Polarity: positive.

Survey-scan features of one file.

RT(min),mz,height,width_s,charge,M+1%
12.14,138.980,8.1e0,3,-,-
12.14,114.980,4.1e0,4,-,-
12.15,437.381,5.1e0,3,-,-
12.16,113.972,3.8e1,5,-,-
12.16,440.371,3.4e1,4,-,-
12.16,380.347,2.9e1,5,-,-
12.16,423.341,1.6e1,5,-,-
12.16,171.156,4.1e0,5,-,-
12.17,223.994,2.0e1,5,-,-
12.17,156.995,1.4e1,4,-,-
12.19,357.269,3.4e1,5,-,-
12.19,366.335,2.7e1,3,-,-
12.19,201.013,1.9e1,11,-,-
12.19,137.973,9.1e0,4,-,-
12.19,110.523,5.1e0,5,-,-
12.19,108.962,3.0e0,4,-,-
12.19,102.509,4.1e0,3,-,-
12.20,101.011,7.1e0,8,-,-
12.21,394.369,9.1e0,3,-,-
12.22,128.952,1.7e1,4,-,-
12.22,117.965,1.1e1,12,-,-
12.22,224.996,5.1e0,3,-,-
12.24,102.091,6.2e0,5,-,-
12.24,299.893,4.1e0,4,-,-
12.24,101.076,1.1e1,5,-,-
12.24,576.424,4.1e0,5,-,-
12.24,433.233,4.1e0,6,-,-
12.25,111.526,3.7e1,14,-,-
12.25,196.005,6.1e0,5,-,-
12.26,113.968,4.1e1,9,-,-
12.26,182.977,3.8e1,4,-,-
12.26,201.011,1.3e1,4,-,-
12.26,164.005,6.1e0,4,-,-
12.27,101.512,1.3e1,8,-,-
12.27,523.388,7.1e0,4,-,-
12.28,165.991,2.0e1,5,-,-
12.30,243.896,1.6e1,10,-,-
12.30,184.992,3.6e1,5,-,-
12.30,110.521,7.1e0,3,-,-
12.30,102.131,6.1e0,5,-,-
12.31,149.028,4.1e0,4,-,-
12.32,158.007,8.1e0,4,-,-
12.33,128.956,1.8e1,7,-,-
12.34,142.990,1.4e1,8,-,-
12.34,137.968,1.1e1,11,-,-
12.34,102.509,9.6e0,2,-,-
12.35,113.970,3.9e1,17,-,-
12.35,165.994,2.0e1,5,-,-
12.35,102.096,1.5e1,2,-,-
12.35,179.001,1.0e1,5,-,-
12.35,282.915,6.0e0,5,-,-
12.37,241.893,2.2e1,7,-,-
12.37,242.898,6.5e0,4,-,-
12.38,109.971,4.1e0,3,-,-
12.39,112.962,6.1e0,5,-,-
12.40,113.022,2.9e1,6,-,-
12.41,149.958,7.6e0,8,-,-
12.41,153.134,6.1e0,5,-,-
12.41,109.029,5.1e0,6,-,-
12.41,141.001,2.8e1,10,-,-
12.41,223.996,2.2e1,9,-,-
12.43,125.972,1.4e1,5,-,-
12.43,138.983,9.1e0,5,-,-
12.44,241.898,2.8e1,4,-,-
12.44,512.437,1.5e1,4,-,-
12.44,138.976,9.4e0,5,-,-
12.44,102.510,6.1e0,5,-,-
12.45,101.511,1.0e1,6,-,-
12.45,102.100,8.7e0,4,-,-
12.45,163.994,6.1e0,4,-,-
12.46,115.970,2.7e1,26,-,-
12.46,101.014,1.0e1,4,-,-
12.46,205.103,4.1e0,4,-,-
12.46,102.128,9.1e0,5,-,-
12.46,125.966,8.3e0,3,-,-
12.47,142.997,1.5e1,4,-,-
12.47,112.972,1.2e1,4,-,-
12.48,107.075,4.1e0,5,-,-
12.49,473.362,8.8e0,6,-,-
12.50,154.966,8.1e0,5,-,-
12.50,171.158,4.1e0,4,-,-
12.51,114.977,6.1e0,10,-,-
12.52,101.513,1.0e1,5,-,-
12.52,109.529,5.1e0,4,-,-
12.53,113.022,1.8e1,4,-,-
12.53,130.970,9.1e0,7,-,-
12.53,195.998,6.7e0,4,-,-
12.54,149.032,3.0e1,6,-,-
12.54,158.969,2.7e1,6,-,-
12.54,154.977,2.0e1,3,-,-
12.54,125.974,1.0e1,3,-,-
12.55,100.019,1.6e1,4,-,-
12.55,140.958,1.5e1,7,-,-
12.56,163.990,6.1e0,5,-,-
12.57,142.995,1.4e1,9,-,-
12.57,102.095,1.3e1,12,-,-
12.57,101.015,9.1e0,4,-,-
12.58,274.876,8.1e0,5,-,-
12.58,108.970,6.1e0,15,-,-
12.59,143.967,3.4e1,6,-,-
12.59,141.000,2.9e1,13,-,-
12.59,165.994,2.2e1,7,-,-
12.59,473.354,2.1e1,2,-,-
12.59,243.895,2.0e1,5,-,-
12.59,103.956,5.1e0,4,-,-
12.60,241.890,2.1e1,7,-,-
12.60,313.918,1.0e1,4,-,-
12.60,451.383,9.1e0,3,-,-
12.60,185.991,7.1e0,4,-,-
12.60,109.976,6.1e0,5,-,-
12.61,109.525,6.1e0,6,-,-
12.62,110.526,8.1e0,3,-,-
12.62,112.963,5.1e0,4,-,-
12.63,145.961,1.8e1,4,-,-
12.63,128.961,1.7e1,6,-,-
12.63,101.078,1.9e1,6,-,-
12.64,112.523,2.7e1,42,-,-
12.64,149.029,2.6e1,11,-,-
12.64,489.258,5.1e0,4,-,-
12.66,100.016,1.8e1,6,-,-
12.66,468.409,1.7e1,4,-,-
12.66,100.963,4.1e0,4,-,-
12.67,174.959,6.1e0,3,-,-
12.67,561.401,5.1e0,6,-,-
12.68,473.349,1.7e1,4,-,-
12.68,100.118,4.1e0,5,-,-
12.69,513.446,7.1e0,3,-,-
12.69,161.972,5.1e0,4,-,-
12.70,113.020,2.6e1,18,-,-
12.70,452.412,5.1e0,4,-,-
12.71,125.968,8.1e0,8,-,-
12.71,517.374,3.1e0,3,-,-
12.72,115.971,2.8e1,16,-,-
12.72,100.019,1.6e1,5,-,-
12.72,162.994,3.0e0,5,-,-
12.73,143.966,3.7e1,7,-,-
12.73,241.896,2.2e1,3,-,-
12.73,156.999,1.2e1,3,-,-
12.74,138.986,8.1e0,5,-,-
12.74,196.007,6.1e0,5,-,-
12.74,108.024,4.6e0,7,-,-
12.75,153.979,1.1e1,5,-,-
12.76,140.961,1.4e1,3,-,-
12.76,471.268,5.1e0,5,-,-
12.77,186.983,3.3e1,7,-,-
12.77,117.966,1.6e1,13,-,-
12.79,424.368,9.7e0,4,-,-
12.79,149.966,5.1e0,5,-,-
12.79,143.970,3.5e1,5,-,-
12.79,145.960,2.2e1,6,-,-
12.80,241.893,2.3e1,4,-,-
12.80,102.130,1.0e1,9,-,-
12.81,394.360,5.1e0,4,-,-
12.81,112.954,5.1e0,5,-,-
12.82,201.017,1.7e1,8,-,-
12.82,271.886,5.1e0,5,-,-
12.82,153.127,5.1e0,4,-,-
12.83,111.982,1.3e1,4,-,-
12.84,337.289,2.9e1,9,-,-
12.85,112.521,2.5e1,10,-,-
12.85,224.000,2.2e1,4,-,-
12.85,183.978,9.1e0,4,-,-
12.85,509.298,8.1e0,4,-,-
12.85,146.993,7.1e0,4,-,-
12.85,149.982,6.4e0,6,-,-
12.85,100.965,6.1e0,4,-,-
12.85,130.010,4.1e0,4,-,-
12.85,108.962,5.1e0,7,-,-
12.86,291.888,5.1e0,5,-,-
12.86,109.523,5.1e0,3,-,-
12.86,182.190,4.1e0,4,-,-
12.87,141.003,2.7e1,3,-,-
12.87,363.318,1.4e1,8,-,-
12.88,113.971,3.7e1,15,-,-
12.88,100.957,6.3e0,4,-,-
12.88,113.518,6.1e0,4,-,-
12.88,110.522,6.1e0,3,-,-
12.88,158.006,5.1e0,4,-,-
12.89,243.898,2.7e1,18,-,-
12.90,241.901,2.1e1,4,-,-
12.90,102.097,1.2e1,6,-,-
12.90,474.373,4.1e0,5,-,-
12.91,223.994,2.2e1,3,-,-
12.92,115.968,3.7e1,9,-,-
12.92,186.978,2.3e1,7,-,-
12.92,125.973,1.5e1,4,-,-
12.93,407.342,7.6e0,3,-,-
12.94,110.024,2.8e1,14,-,-
12.94,113.022,2.8e1,22,-,-
12.94,108.964,4.1e0,3,-,-
12.95,385.304,1.5e1,5,-,-
12.96,128.958,1.3e1,5,-,-
12.96,140.964,9.1e0,6,-,-
12.96,243.889,3.1e1,7,-,-
12.96,100.015,1.9e1,10,-,-
12.96,101.511,1.0e1,6,-,-
12.97,115.973,2.8e1,3,-,-
12.97,110.973,7.1e0,7,-,-
12.98,140.999,3.6e1,7,-,-
12.98,101.076,1.6e1,10,-,-
12.98,101.015,7.1e0,4,-,-
12.98,273.169,7.1e0,2,-,-
12.98,109.021,5.1e0,3,-,-
12.98,110.528,3.6e0,4,-,-
12.99,113.969,2.8e1,6,-,-
13.00,145.958,1.8e1,6,-,-
13.00,117.966,9.1e0,6,-,-
13.00,286.918,8.1e0,6,-,-
13.01,245.882,1.5e1,7,-,-
13.01,429.323,1.1e1,4,-,-
13.01,109.526,5.1e0,6,-,-
13.01,108.518,3.0e0,5,-,-
13.02,149.983,8.1e0,2,-,-
13.03,178.997,1.3e1,8,-,-
13.03,112.118,5.1e0,5,-,-
13.03,451.382,4.1e0,6,-,-
13.04,337.281,3.0e1,9,-,-
13.04,153.960,1.0e1,10,-,-
13.05,113.018,2.6e1,4,-,-
13.05,112.521,2.6e1,14,-,-
13.05,117.961,1.6e1,6,-,-
13.05,107.072,4.1e0,3,-,-
13.06,115.970,2.5e1,10,-,-
13.06,149.029,1.2e1,7,-,-
13.06,183.966,9.1e0,4,-,-
13.07,137.972,1.8e1,3,-,-
13.07,138.978,1.1e1,5,-,-
13.07,531.406,6.1e0,4,-,-
13.07,161.983,5.7e0,3,-,-
13.07,114.017,5.1e0,3,-,-
13.07,141.000,2.9e1,4,-,-
13.08,117.969,1.3e1,3,-,-
13.08,196.004,1.1e1,2,-,-
13.09,110.022,3.4e1,23,-,-
13.09,282.918,8.1e0,5,-,-
13.10,126.970,5.1e0,5,-,-
13.12,143.000,1.1e1,5,-,-
13.12,231.951,4.1e0,6,-,-
13.12,223.996,2.3e1,5,-,-
13.12,102.090,5.1e0,3,-,-
13.13,284.923,1.3e1,4,-,-
13.13,112.972,5.1e0,3,-,-
13.14,141.994,2.5e1,7,-,-
13.14,128.954,1.1e1,4,-,-
13.14,101.974,8.1e0,6,-,-
13.14,113.527,5.1e0,4,-,-
13.14,102.511,5.1e0,4,-,-
13.14,185.993,5.1e0,2,-,-
13.15,100.015,1.9e1,10,-,-
13.15,110.956,4.1e0,3,-,-
13.15,391.304,4.1e0,4,-,-
13.16,110.026,2.9e1,8,-,-
13.16,101.513,1.3e1,8,-,-
13.18,158.975,1.5e1,4,-,-
13.18,182.197,9.1e0,5,-,-
13.18,156.999,1.1e1,7,-,-
13.19,128.960,1.7e1,6,-,-
13.19,125.971,1.1e1,5,-,-
13.20,102.098,1.0e1,3,-,-
13.20,100.952,7.1e0,4,-,-
13.20,130.970,5.1e0,4,-,-
13.21,115.975,3.1e1,4,-,-
13.21,149.989,5.1e0,5,-,-
13.22,101.014,9.1e0,5,-,-
13.22,201.023,6.1e0,5,-,-
13.22,108.967,5.1e0,4,-,-
13.22,272.892,4.1e0,4,-,-
13.23,165.995,2.0e1,7,-,-
13.23,110.525,5.1e0,6,-,-
13.23,108.026,5.1e0,6,-,-
13.24,108.516,3.0e0,5,-,-
13.25,115.971,3.3e1,15,-,-
13.25,102.512,4.1e0,8,-,-
13.26,140.965,1.3e1,4,-,-
13.26,147.964,5.1e0,5,-,-
13.27,102.516,4.6e0,4,-,-
13.27,506.258,4.1e0,5,-,-
13.28,138.981,1.3e1,11,-,-
13.28,100.966,9.1e0,4,-,-
13.28,111.974,7.6e0,4,-,-
13.28,619.449,4.1e0,4,-,-
13.28,112.521,3.1e1,9,-,-
13.28,223.996,2.3e1,10,-,-
13.28,553.455,3.0e0,5,-,-
13.29,274.880,6.3e0,4,-,-
13.30,243.894,3.1e1,7,-,-
13.30,337.286,1.8e1,3,-,-
13.30,505.276,1.6e1,4,-,-
13.30,539.209,1.3e1,3,-,-
13.30,146.987,5.1e0,6,-,-
13.31,125.975,1.7e1,4,-,-
13.31,108.966,6.0e0,5,-,-
13.32,312.265,1.6e1,7,-,-
13.32,124.967,7.1e0,5,-,-
13.32,161.970,4.6e0,4,-,-
13.33,491.292,1.0e1,5,-,-
13.33,117.963,1.0e1,9,-,-
13.33,161.978,4.1e0,6,-,-
13.34,539.201,2.3e1,4,-,-
13.34,100.017,2.0e1,3,-,-
13.34,102.132,1.0e1,5,-,-
13.34,100.014,1.8e1,14,-,-
13.34,526.444,9.1e0,4,-,-
13.35,163.995,9.0e0,6,-,-
13.35,100.961,6.1e0,3,-,-
13.36,186.986,2.9e1,11,-,-
13.36,156.998,1.4e1,3,-,-
13.36,487.370,1.1e1,11,-,-
13.36,183.975,1.0e1,5,-,-
13.36,268.917,4.1e0,4,-,-
13.37,142.994,1.8e1,4,-,-
13.38,537.223,9.1e0,4,-,-
13.38,290.622,7.1e0,3,-,-
13.38,114.982,4.1e0,3,-,-
13.38,126.964,4.1e0,4,-,-
13.39,302.991,1.2e1,6,-,-
13.39,505.262,1.2e1,4,-,-
13.39,101.508,1.0e1,5,-,-
13.39,114.020,8.1e0,6,-,-
13.39,167.997,6.1e0,6,-,-
13.39,447.258,2.2e1,8,-,-
13.39,160.979,4.7e0,4,-,-
13.40,158.974,1.9e1,6,-,-
13.40,102.038,7.1e0,4,-,-
13.40,110.946,4.1e0,5,-,-
13.41,158.969,1.8e1,6,-,-
13.41,137.970,1.2e1,3,-,-
13.41,139.034,5.1e0,6,-,-
13.41,273.900,4.1e0,3,-,-
13.41,108.024,3.0e0,5,-,-
13.42,140.475,3.0e0,4,-,-
13.43,140.997,4.1e1,4,-,-
13.43,112.976,1.0e1,4,-,-
13.43,109.521,4.1e0,4,-,-
13.44,154.974,2.1e1,7,-,-
13.44,117.966,1.1e1,5,-,-
13.44,466.277,9.1e0,6,-,-
13.44,100.965,7.0e0,4,-,-
13.45,113.020,3.8e1,19,-,-
13.45,149.025,9.1e0,3,-,-
13.45,541.198,7.5e0,5,-,-
13.45,241.894,1.9e1,7,-,-
13.45,284.919,1.4e1,7,-,-
13.45,114.016,1.0e1,4,-,-
13.45,540.196,4.1e0,3,-,-
13.46,145.963,2.9e1,8,-,-
13.46,224.001,2.8e1,7,-,-
13.46,465.282,2.7e1,5,-,-
13.46,526.441,8.1e0,4,-,-
13.46,102.103,6.7e0,5,-,-
13.47,223.995,3.1e1,6,-,-
13.47,101.012,9.1e0,5,-,-
13.47,108.966,5.1e0,3,-,-
13.47,111.651,3.4e0,5,-,-
13.47,532.365,3.3e0,5,-,-
13.48,165.995,2.6e1,4,-,-
13.48,448.260,6.1e0,4,-,-
13.48,259.907,3.8e0,4,-,-
13.49,137.965,8.1e0,5,-,-
13.49,188.987,5.1e0,8,-,-
13.50,243.897,4.2e1,10,-,-
13.50,143.000,1.7e1,6,-,-
13.50,144.994,1.1e1,5,-,-
13.50,137.976,1.1e1,5,-,-
13.51,167.997,4.1e0,6,-,-
13.52,417.256,8.1e0,6,-,-
13.52,100.958,7.3e0,5,-,-
13.53,186.988,3.8e1,13,-,-
13.53,465.272,2.4e1,3,-,-
13.53,101.015,9.1e0,6,-,-
13.53,113.525,6.9e0,5,-,-
13.53,101.967,5.1e0,5,-,-
13.53,111.975,5.1e0,5,-,-
13.54,312.277,1.8e1,9,-,-
13.55,151.983,5.1e0,5,-,-
13.56,141.988,3.8e1,3,-,-
13.56,114.020,1.1e1,7,-,-
13.56,102.127,1.0e1,3,-,-
13.57,125.966,6.1e0,5,-,-
13.58,196.002,9.1e0,7,-,-
13.58,101.973,5.1e0,2,-,-
13.59,465.279,2.4e1,3,-,-
13.59,101.073,1.7e1,5,-,-
13.59,140.962,1.3e1,5,-,-
13.59,128.958,8.1e0,3,-,-
13.60,113.967,2.4e1,6,-,-
13.60,100.016,1.7e1,15,-,-
13.60,473.285,1.0e1,5,-,-
13.60,482.430,4.1e0,4,-,-
13.61,126.974,7.1e0,8,-,-
13.61,101.514,1.3e1,8,-,-
13.61,138.977,1.0e1,9,-,-
13.61,466.434,4.1e0,4,-,-
13.62,141.000,3.6e1,4,-,-
13.62,149.025,9.1e0,6,-,-
13.62,271.102,6.1e0,4,-,-
13.63,338.356,6.1e0,4,-,-
13.66,241.894,2.8e1,21,-,-
13.66,125.975,1.0e1,5,-,-
13.66,337.285,8.1e0,6,-,-
